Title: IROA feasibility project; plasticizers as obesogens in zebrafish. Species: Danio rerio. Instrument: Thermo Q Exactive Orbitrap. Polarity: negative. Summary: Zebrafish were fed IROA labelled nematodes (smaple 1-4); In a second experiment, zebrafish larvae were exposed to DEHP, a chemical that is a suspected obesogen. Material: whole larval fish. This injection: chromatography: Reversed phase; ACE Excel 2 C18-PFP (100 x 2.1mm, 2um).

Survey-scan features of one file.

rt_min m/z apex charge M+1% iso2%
11.44 287.185 7.1e4 - - -
11.45 916.372 1.1e5 1 39 -
11.45 229.423 8.3e4 - - -
11.45 658.233 6.2e4 - - -
11.45 228.696 4.1e4 - - -
11.45 302.577 2.9e4 - - -
11.46 955.384 9.9e4 1 61 -
11.46 116.050 4.4e4 - - -
11.46 80.974 4.1e4 - - -
11.46 93.007 4.1e4 - - -
11.46 423.094 3.9e4 - - -
11.46 100.003 8.6e4 - - -
11.46 130.065 8.2e4 - - -
11.46 697.246 5.8e4 1 41 -
11.46 401.111 1.3e5 1 22 -
11.46 388.112 8.3e4 - - -
11.46 349.140 7.4e4 - - -
11.47 363.091 8.4e4 - - -
11.47 399.122 7.6e4 1 16 -
11.47 449.065 3.1e4 - - -
11.47 169.087 2.1e4 - - -
11.47 387.178 1.9e4 - - -
11.47 501.079 3.6e4 - - -
11.47 765.235 2.2e4 - - -
11.48 155.108 3.3e4 - - -
11.48 429.080 2.8e4 - - -
11.48 92.007 8.9e4 - - -
11.48 507.094 4.3e4 1 22 -
11.48 237.116 2.0e4 - - -
11.49 89.024 3.2e4 - - -
11.49 90.998 2.3e4 - - -
11.49 121.030 2.8e4 - - -
11.49 294.985 2.2e4 - - -
11.49 255.009 2.1e4 - - -
11.50 248.980 6.4e4 1 3 -
11.50 265.108 2.8e4 - - -
11.50 92.025 5.4e4 - - -
11.51 178.949 3.5e4 - - -
11.51 83.024 6.3e4 - - -
11.51 164.927 8.9e4 1 3 -
11.51 362.970 2.2e4 - - -
11.51 183.103 2.2e4 - - -
11.52 265.142 4.2e4 1 16 -
11.52 146.961 6.6e4 - - -
11.52 249.113 3.0e4 1 18 -
11.53 158.978 6.3e4 - - -
11.53 211.134 3.5e4 1 8 -
11.54 176.960 2.1e4 - - -
11.55 221.118 2.3e4 1 21 -
11.55 92.025 5.3e4 - - -
11.55 331.248 3.2e4 1 21 -
11.57 175.959 5.4e4 - - -
11.57 387.287 4.7e4 1 23 -
11.57 313.145 2.4e4 - - -
11.58 343.224 2.8e4 1 18 -
11.59 196.025 4.0e4 - - -
11.60 310.930 4.8e4 - - -
11.60 270.208 4.3e4 1 17 -
11.61 179.071 1.1e5 1 9 -
11.61 257.176 8.0e4 1 14 -
11.61 92.025 5.4e4 1 4 -
11.61 166.924 2.9e4 - - -
11.63 165.056 3.8e4 1 6 -
11.63 313.202 2.5e4 1 19 -
11.64 251.092 5.5e4 - - -
11.64 90.999 2.6e4 - - -
11.65 378.919 3.8e4 - - -
11.65 207.102 2.3e4 - - -
11.65 285.206 3.7e4 1 23 -
11.65 93.008 3.3e4 - - -
11.66 397.221 1.1e5 - - -
11.66 255.160 2.7e4 1 11 -
11.66 365.210 2.5e4 1 22 -
11.66 91.030 2.1e4 - - -
11.66 253.144 1.6e5 1 17 -
11.66 237.113 3.5e4 - - -
11.66 321.132 2.0e4 - - -
11.66 209.155 2.0e4 - - -
11.67 92.025 5.4e4 - - -
11.67 377.232 1.5e5 1 25 4
11.67 227.165 4.5e4 1 15 -
11.67 398.224 2.7e4 - - -
11.69 223.134 5.0e4 1 23 -
11.69 353.233 4.2e4 1 25 -
11.71 331.249 4.1e4 1 17 -
11.73 446.907 2.0e4 - - -
11.74 112.998 7.5e4 - - -
11.74 127.015 1.9e4 - - -
11.74 92.025 5.3e4 - - -
11.75 453.177 8.6e4 1 26 -
11.78 92.025 5.2e4 - - -
11.78 87.008 4.1e4 - - -
11.78 311.185 1.1e5 1 20 -
11.79 193.087 9.5e4 1 13 -
11.79 93.008 3.6e4 - - -
11.79 92.928 1.9e4 - - -
11.81 253.181 2.8e4 1 23 -
11.82 325.202 3.6e4 1 26 -
11.83 313.165 3.3e4 1 25 -
11.83 120.057 2.4e4 - - -
11.84 237.150 2.7e4 1 10 -
11.85 93.008 3.5e4 - - -
11.85 241.145 2.4e4 1 21 -
11.86 287.222 2.1e4 1 14 -
11.87 347.161 5.8e4 1 21 -
11.87 207.139 9.5e4 1 15 -
11.87 201.992 6.1e4 1 8 34
11.87 273.087 3.4e4 1 17 -
11.87 249.076 1.9e4 1 11 -
11.89 331.248 4.4e4 1 23 -
11.90 92.025 5.6e4 - - -
11.90 307.156 3.4e4 1 25 -
11.91 199.076 1.0e5 1 15 -
11.94 92.025 5.7e4 - - -
11.94 117.019 2.8e4 - - -
11.94 305.081 2.5e4 1 25 -
11.95 91.029 2.2e4 - - -
11.96 314.161 4.5e4 1 18 -
11.96 240.088 3.3e4 1 14 -
11.96 197.082 1.9e4 - - -
11.96 368.976 7.0e4 1 8 -
11.97 453.177 2.2e4 1 26 -
11.99 93.008 3.4e4 - - -
12.01 183.103 3.2e4 1 7 -
12.01 377.159 2.7e4 1 28 -
12.01 253.144 2.0e4 1 27 -
12.02 257.176 1.6e5 1 16 -
12.02 201.149 2.4e4 - - -
12.02 279.158 2.2e4 - - -
12.02 412.966 4.9e4 1 12 -
12.05 112.998 6.3e4 - - -
12.05 112.989 5.8e4 - - -
12.05 128.959 2.2e4 - - -
12.06 166.051 2.1e4 - - -
12.07 213.056 4.4e4 1 17 -
12.07 191.108 4.3e4 1 15 -
12.08 279.160 4.6e4 1 16 -
12.10 211.134 2.0e4 - - -
12.10 524.280 6.1e4 - - -
12.10 177.092 5.1e4 1 12 -
12.10 199.133 2.4e4 - - -
12.11 236.141 7.9e4 1 18 -
12.12 236.106 1.1e5 1 16 -
12.12 221.154 8.9e4 1 15 -
12.12 329.153 5.0e4 1 15 25
12.12 429.151 4.6e4 1 23 -
12.12 220.146 3.9e4 - - -
12.12 351.133 3.2e4 1 18 31
12.12 525.281 2.0e4 - - -
12.12 273.207 4.9e4 1 15 -
12.13 395.243 5.3e4 1 28 -
12.14 431.220 2.3e4 1 23 28
12.16 90.999 2.6e4 - - -
12.18 377.159 6.0e4 1 20 -
12.18 169.123 3.5e4 - - -
12.18 93.008 3.6e4 - - -
12.20 112.989 5.6e4 - - -
12.22 346.974 5.8e4 1 5 -
12.22 307.156 3.4e4 1 19 -
12.23 243.196 7.3e4 1 14 -
12.24 92.025 5.4e4 - - -
12.26 283.191 5.7e4 1 18 -
12.27 435.296 2.9e4 1 24 -
12.29 287.223 3.6e4 1 19 -
12.30 197.963 4.5e4 - - -
12.31 355.177 2.3e4 1 31 -
12.32 476.277 5.3e4 1 27 -
12.33 92.025 5.7e4 - - -
12.33 343.213 6.1e4 1 18 -
12.34 112.998 7.0e4 - - -
12.34 435.296 1.3e5 1 23 4
12.34 425.266 3.3e4 1 27 33
12.35 90.998 2.6e4 - - -
12.36 307.156 2.1e4 - - -
12.36 313.239 3.8e4 1 20 -
12.37 92.007 7.8e4 - - -
12.38 309.170 1.2e5 1 18 -
12.40 431.182 2.7e4 1 24 -
12.41 112.989 5.0e4 - - -
12.42 277.180 5.4e4 1 21 -
12.42 287.223 4.0e4 1 18 -
12.44 83.036 2.0e4 - - -
12.45 92.025 5.6e4 - - -
12.45 341.232 6.2e4 1 18 -
12.45 93.008 3.6e4 - - -
12.46 91.030 2.5e4 - - -
12.47 146.966 8.7e4 - - -
12.47 285.206 8.6e4 1 19 -
12.47 526.296 2.8e4 - - -
12.50 271.191 9.6e4 1 20 -
12.51 377.159 2.4e4 1 24 -
12.52 92.025 4.8e4 - - -
12.52 315.254 3.3e4 1 21 -
12.52 333.134 2.2e4 1 14 -
12.54 112.989 6.4e4 - - -
12.54 437.241 8.6e4 1 23 -
12.54 785.476 7.9e4 1 48 43
12.54 297.152 3.1e4 1 18 -
12.55 524.280 5.6e4 1 28 -
12.55 85.004 4.9e4 - - -
12.56 488.240 3.9e4 1 27 -
12.58 92.025 5.0e4 - - -
12.58 586.315 2.1e4 1 33 -
12.60 476.278 5.9e4 1 24 -
12.60 112.989 5.3e4 - - -
12.61 324.106 3.4e4 1 17 -
12.61 307.115 9.2e4 1 18 -
12.61 195.139 5.0e4 1 15 -
12.62 588.333 1.1e5 1 35 8
12.65 207.139 2.0e4 - - -
12.65 301.097 2.6e4 1 22 -
12.66 171.139 8.1e4 1 12 -
12.66 112.998 6.0e4 - - -
12.67 215.165 2.2e4 - - -
12.68 379.175 2.4e4 1 24 -
12.70 564.331 7.5e4 1 32 8
12.70 329.233 5.6e4 1 19 -
12.71 92.025 4.6e4 - - -
12.71 297.152 3.4e4 1 15 -
12.72 315.254 1.4e5 1 23 4
12.73 92.025 4.4e4 - - -
12.74 205.123 2.0e4 - - -
12.75 247.133 2.0e4 - - -
12.76 429.151 6.6e4 1 19 -
12.76 351.133 5.4e4 1 21 35
12.77 329.153 5.0e4 1 20 32
12.77 378.155 3.3e4 1 26 -
12.77 193.160 2.5e4 - - -
12.77 497.139 2.4e4 1 31 -
12.77 92.025 4.1e4 - - -
12.77 257.211 2.6e4 - - -
12.78 112.989 6.2e4 - - -
12.78 383.241 3.5e4 1 28 -
12.79 297.047 3.7e4 1 24 13
12.79 359.083 3.1e4 1 34 23
12.79 316.075 2.1e4 - - -
12.80 91.022 7.3e4 - - -
12.80 349.055 3.9e4 1 29 61
12.80 92.025 4.9e4 - - -
12.81 526.295 2.3e4 1 31 -
12.81 305.177 2.0e4 1 23 -
12.82 183.139 2.5e4 - - -
12.84 299.223 2.6e4 1 25 -
12.85 92.007 7.9e4 - - -
12.85 335.051 7.0e4 1 17 -
12.86 112.979 2.4e4 - - -
12.87 309.175 1.3e5 1 16 -
12.87 87.008 2.6e4 - - -
12.88 112.989 5.6e4 - - -
12.89 90.999 2.7e4 - - -
12.90 249.149 7.8e4 1 18 -
12.93 524.280 2.6e4 1 29 -
12.93 315.196 2.0e4 1 23 -
12.94 249.113 1.1e5 1 18 -
12.95 194.082 2.0e4 - - -
12.95 263.166 1.1e5 1 17 -
12.96 383.241 1.6e5 1 21 3
12.96 351.230 4.3e4 1 16 36
12.96 451.230 3.2e4 1 21 -
12.97 285.206 5.7e4 1 17 -
12.98 92.025 3.7e4 - - -
12.99 87.008 2.8e4 - - -
12.99 363.143 2.0e4 1 27 -
13.00 353.199 8.4e4 1 18 -
13.02 243.196 4.6e4 1 15 -
13.02 327.253 2.2e4 1 13 -
13.03 612.330 3.0e4 1 36 8
13.05 311.170 9.7e4 1 21 -
13.05 92.025 3.9e4 - - -
13.06 93.008 2.9e4 - - -
13.08 397.225 4.0e4 1 21 -
13.09 269.213 5.0e4 1 16 -
13.09 92.025 3.2e4 - - -
13.10 269.131 8.3e4 - - -
13.10 313.239 3.7e4 1 23 -
13.10 233.155 3.5e4 - - -
13.11 421.227 3.6e4 1 25 -
13.13 140.986 7.7e4 - - -
13.13 263.130 2.0e4 - - -
13.14 361.163 7.9e4 1 19 -
13.14 271.228 4.2e4 1 19 -
13.16 93.008 3.6e4 - - -
13.17 112.998 5.9e4 - - -
13.17 92.025 3.9e4 - - -
13.17 91.030 2.4e4 - - -
13.18 224.093 1.6e5 1 12 -
13.19 266.104 2.9e4 1 20 -
13.19 223.134 2.8e4 1 17 -
13.20 371.245 2.0e4 1 22 -
13.20 92.025 3.5e4 - - -
13.23 311.170 1.0e5 1 20 -
13.24 345.169 1.2e5 1 20 -
13.24 413.157 4.1e4 1 23 -
13.24 367.150 2.1e4 1 28 -
13.26 359.223 5.6e4 1 23 -
13.26 92.928 2.1e4 - - -
13.26 92.007 7.8e4 - - -
13.26 239.069 5.3e4 1 11 -
13.27 313.239 5.7e4 1 17 -
13.31 112.989 5.9e4 - - -
13.31 271.228 4.7e4 1 17 -
13.31 92.025 3.5e4 - - -
13.38 271.228 3.6e4 1 22 -
13.39 164.957 7.0e4 - - -
13.39 96.960 4.3e4 - - -
13.39 176.936 3.5e4 - - -
13.42 325.185 1.2e5 1 18 -
13.42 566.346 2.2e4 1 38 -
13.43 359.223 3.6e4 1 28 -
13.43 325.238 3.6e4 1 23 -
13.44 92.025 3.6e4 - - -
13.44 91.029 2.3e4 - - -
13.44 299.223 2.5e4 - - -
13.46 317.212 1.5e5 1 21 -
13.48 112.998 6.0e4 - - -
13.49 271.229 3.0e4 1 20 -
13.52 293.179 1.5e5 1 15 4
13.54 345.133 1.0e5 1 19 -
13.55 112.998 5.8e4 - - -
13.56 221.154 2.8e4 1 9 -
13.56 224.141 2.5e4 - - -
13.58 383.280 2.1e4 1 27 -
13.59 466.847 3.4e4 - - -
13.59 464.849 3.2e4 - - -
13.59 112.989 5.4e4 - - -
13.59 428.873 3.6e4 - - -
13.59 474.881 3.5e4 1 13 84
13.59 318.904 2.7e4 - - -
13.59 430.871 2.5e4 - - -
13.59 316.907 2.1e4 - - -
13.62 229.009 2.3e4 - - -
13.62 269.213 4.6e4 1 15 -
13.63 271.229 3.3e4 1 20 -
13.63 317.212 2.8e4 1 24 -
13.64 259.036 8.2e4 1 13 -
13.67 112.998 5.7e4 - - -
13.67 390.238 6.1e4 1 24 -
13.67 91.030 2.5e4 - - -
13.68 208.098 2.1e4 - - -
13.69 256.098 2.1e4 1 13 -
13.70 313.239 2.2e4 1 13 -
13.73 419.303 2.0e4 1 30 -
13.74 112.998 5.3e4 - - -
13.74 325.185 1.2e5 1 18 6
13.76 93.008 3.2e4 - - -
13.76 83.036 2.0e4 - - -
13.77 271.229 3.9e4 1 24 -
13.78 222.077 3.3e4 1 6 -
13.78 588.895 2.1e4 - - -
13.80 92.025 4.0e4 - - -
13.82 337.206 4.9e4 1 18 -
13.83 269.213 2.9e4 - - -
13.84 92.007 7.2e4 - - -
13.84 92.025 3.4e4 - - -
13.84 91.030 2.6e4 - - -
13.85 87.008 2.4e4 - - -
13.86 112.998 5.4e4 - - -
13.86 90.999 2.4e4 - - -
13.88 92.025 4.0e4 - - -
13.90 423.074 6.6e4 1 34 49
13.90 433.103 2.7e4 1 36 24
13.90 166.040 7.5e4 1 11 -
13.90 167.038 6.8e4 - - -
13.90 211.046 4.8e4 1 15 5
13.90 387.099 2.6e4 1 39 24
13.90 149.009 2.0e4 - - -
13.91 297.244 1.1e5 1 21 -
13.91 313.239 2.8e4 1 17 -
13.92 93.008 3.2e4 - - -
13.92 243.196 2.0e4 - - -
13.92 339.199 5.8e4 1 23 -
13.92 233.155 3.7e4 - - -
13.92 269.212 2.2e4 1 21 -
13.92 319.228 2.1e4 - - -
13.93 381.232 3.3e4 1 23 -
13.96 271.228 4.6e4 1 17 -
13.98 257.131 8.0e4 1 15 28
13.98 425.257 1.9e4 1 25 -
13.98 112.989 5.4e4 - - -
14.00 92.025 4.3e4 - - -
14.00 307.194 2.7e4 1 25 -
14.00 241.180 2.0e4 - - -
14.02 291.159 4.2e4 1 21 -
14.03 269.213 2.9e4 1 18 -
14.05 343.228 2.3e4 1 20 -
14.07 207.139 2.0e4 - - -
14.07 112.989 5.1e4 - - -
14.08 92.025 4.6e4 - - -
14.10 90.998 2.0e4 - - -
14.11 92.025 4.2e4 - - -
14.13 247.171 5.2e4 1 18 -
14.14 83.036 2.0e4 - - -
14.15 120.996 6.5e4 - - -
14.15 90.999 2.0e4 - - -
14.15 361.205 8.5e4 1 25 -
14.16 299.260 6.2e4 1 19 -
14.16 269.213 3.4e4 1 17 -
14.19 271.228 8.0e4 1 18 -
14.24 265.127 2.8e4 1 22 -
14.24 90.999 2.2e4 - - -
